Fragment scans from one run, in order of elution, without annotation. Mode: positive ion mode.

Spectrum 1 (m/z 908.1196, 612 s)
    [99.0766,61]
    [157.1228,111]
    [175.1355,99]
    [287.1496,58]
    [403.2622,56]
    [429.2866,68]
    [536.4540,64]
    [595.3964,64]
    [597.4260,61]
    [803.8510,59]
    [863.5945,104]
    [874.0978,58]
    [880.5656,77]
    [884.6147,127]
    [885.0754,70]
    [885.1432,175]
    [903.6440,111]
    [904.2677,62]
    [904.6242,133]
    [904.7267,58]
    [904.9613,64]
    [905.1467,252]
    [905.3260,104]
    [905.6346,326]
    [905.7316,138]
    [906.1201,93]
    [906.1690,136]
    [908.1239,1000]

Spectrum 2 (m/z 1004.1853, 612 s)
    [87.0442,151]
    [101.0945,68]
    [117.0921,91]
    [233.1853,61]
    [243.1548,39]
    [273.1831,53]
    [337.1047,144]
    [338.1057,67]
    [371.2420,45]
    [389.2657,38]
    [447.3027,49]
    [505.3326,45]
    [621.4337,38]
    [622.4330,53]
    [629.4451,38]
    [738.4998,51]
    [783.5402,46]
    [795.5486,47]
    [854.5966,41]
    [980.7014,55]
    [981.2094,47]
    [1000.7260,48]
    [1001.2109,114]
    [1001.7090,90]
    [1001.7415,99]
    [1002.1616,42]
    [1002.2056,91]
    [1004.1882,1000]

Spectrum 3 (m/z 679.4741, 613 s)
    [81.0300,30]
    [87.0437,44]
    [99.0802,42]
    [101.0953,30]
    [117.0909,73]
    [175.1346,56]
    [186.1246,62]
    [244.1680,61]
    [248.1655,37]
    [267.1769,55]
    [305.8730,50]
    [337.1047,514]
    [338.1060,108]
    [365.0788,33]
    [365.1358,1000]
    [366.1381,180]
    [367.1389,30]
    [409.2640,51]
    [438.2851,63]
    [447.2915,48]
    [525.3513,31]
    [583.3971,29]
    [621.4095,36]
    [676.7885,180]
    [677.1219,273]
    [677.4115,185]
    [677.4477,217]
    [677.7927,74]

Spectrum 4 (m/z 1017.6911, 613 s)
    [87.0428,177]
    [99.0806,54]
    [117.0907,41]
    [175.1345,69]
    [186.1224,47]
    [389.2457,45]
    [429.2795,67]
    [447.2906,83]
    [503.3173,44]
    [505.3279,74]
    [563.3695,73]
    [564.3729,46]
    [621.4208,59]
    [679.4759,69]
    [737.4969,92]
    [738.4995,77]
    [795.5486,67]
    [796.5433,68]
    [851.5794,45]
    [853.5833,93]
    [911.6357,62]
    [994.6820,51]
    [995.1769,70]
    [1013.7494,67]
    [1014.7210,65]
    [1015.2013,276]
    [1015.7141,387]
    [1017.6865,1000]

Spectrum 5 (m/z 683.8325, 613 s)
    [81.0310,658]
    [87.0445,729]
    [99.0798,720]
    [101.0977,318]
    [117.0899,996]
    [186.1227,348]
    [233.1733,318]
    [267.1780,308]
    [305.8712,331]
    [306.2046,293]
    [313.1979,329]
    [325.2175,489]
    [337.1037,355]
    [338.1068,367]
    [365.1380,1000]
    [366.1418,801]
    [389.2656,427]
    [409.2684,573]
    [438.2869,904]
    [447.2899,536]
    [496.3311,545]
    [505.3346,415]
    [525.3463,553]
    [563.3832,464]
    [621.4187,577]
    [679.4606,729]
    [680.4575,477]
    [681.2205,350]

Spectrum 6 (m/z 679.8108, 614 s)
    [81.0325,46]
    [99.0801,56]
    [117.0909,92]
    [175.1323,46]
    [186.1237,84]
    [233.1738,51]
    [267.1763,44]
    [302.2073,64]
    [337.1038,436]
    [338.1070,77]
    [365.1347,1000]
    [366.1389,189]
    [367.1410,47]
    [389.2504,54]
    [409.2688,47]
    [438.7963,65]
    [447.2953,99]
    [467.3065,88]
    [467.8100,59]
    [505.3342,59]
    [525.3576,46]
    [621.4208,69]
    [676.4592,43]
    [676.7838,112]
    [677.1232,174]
    [677.4114,146]
    [677.4638,142]
    [677.7922,40]

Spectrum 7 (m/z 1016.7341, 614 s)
    [87.0450,120]
    [117.0896,102]
    [175.1295,116]
    [389.2563,104]
    [447.3036,124]
    [505.3392,165]
    [621.4197,145]
    [679.4578,246]
    [680.4658,106]
    [737.5051,151]
    [738.4977,138]
    [795.5538,116]
    [796.5478,77]
    [853.5917,129]
    [854.5793,83]
    [911.6259,179]
    [969.6804,99]
    [970.6639,144]
    [972.6810,83]
    [994.7002,133]
    [995.1588,109]
    [995.6640,94]
    [1012.7043,78]
    [1013.7524,119]
    [1014.2416,85]
    [1014.7726,85]
    [1015.2168,542]
    [1016.7318,1000]

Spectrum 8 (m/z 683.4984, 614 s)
    [87.0441,497]
    [99.0803,554]
    [117.0926,789]
    [175.1329,607]
    [247.8340,519]
    [267.1739,531]
    [286.8564,464]
    [305.8726,458]
    [325.2199,485]
    [337.1038,631]
    [338.1089,459]
    [365.1396,1000]
    [366.1364,901]
    [380.2452,414]
    [389.2476,833]
    [409.2655,694]
    [409.7715,412]
    [438.2955,765]
    [438.7860,489]
    [447.2914,781]
    [467.3138,436]
    [467.8089,489]
    [496.3318,716]
    [505.3330,552]
    [563.3758,925]
    [621.4138,751]
    [679.4628,992]
    [680.4659,572]

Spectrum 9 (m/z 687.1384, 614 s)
    [81.0315,25]
    [87.0437,33]
    [99.0803,19]
    [117.0900,29]
    [175.1325,24]
    [186.1242,25]
    [215.1454,17]
    [247.8310,24]
    [248.1643,15]
    [267.1778,19]
    [273.1855,24]
    [302.2061,15]
    [305.8722,36]
    [325.2190,18]
    [380.2466,14]
    [409.2709,17]
    [438.2897,25]
    [467.3100,24]
    [467.8100,16]
    [505.3339,24]
    [525.3481,18]
    [563.3801,20]
    [621.4180,27]
    [679.4633,36]
    [684.8052,19]
    [685.1527,49]
    [685.4339,156]
    [687.1392,1000]

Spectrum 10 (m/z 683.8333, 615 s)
    [81.0306,428]
    [87.0452,467]
    [99.0809,670]
    [117.0918,768]
    [157.1205,526]
    [175.1314,557]
    [244.1641,445]
    [247.8312,555]
    [267.1772,749]
    [305.8707,509]
    [325.2219,414]
    [338.1071,390]
    [365.1400,434]
    [366.1364,674]
    [380.2486,524]
    [389.2522,837]
    [438.2912,712]
    [447.2866,846]
    [467.3097,447]
    [467.8108,381]
    [496.3305,377]
    [505.3384,672]
    [554.3752,383]
    [563.3746,581]
    [621.4210,681]
    [622.4232,586]
    [679.4602,1000]
    [680.4623,478]

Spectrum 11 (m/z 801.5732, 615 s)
    [81.0286,281]
    [87.0443,604]
    [117.0898,316]
    [175.1315,214]
    [233.1726,253]
    [262.2535,309]
    [263.2589,211]
    [305.8708,379]
    [383.2515,263]
    [409.2666,235]
    [417.2580,274]
    [447.3079,239]
    [467.3092,295]
    [496.3307,291]
    [505.3379,295]
    [545.3742,260]
    [563.3854,274]
    [771.4820,239]
    [795.5415,225]
    [797.5532,228]
    [798.5402,214]
    [798.6024,246]
    [798.9025,256]
    [799.5192,260]
    [799.5818,340]
    [799.6257,393]
    [799.9025,319]
    [801.5773,1000]

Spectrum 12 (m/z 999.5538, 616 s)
    [337.1040,1000]
    [338.1084,153]
    [339.1086,41]
    [685.4357,196]
    [686.4365,72]
    [995.6867,23]

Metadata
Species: Homo sapiens
Instrument: maXis
Preparation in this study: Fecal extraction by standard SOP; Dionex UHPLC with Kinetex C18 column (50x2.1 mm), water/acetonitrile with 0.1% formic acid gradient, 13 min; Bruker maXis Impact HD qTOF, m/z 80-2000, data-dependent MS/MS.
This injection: material: feces
Dataset: Danone fermentation study
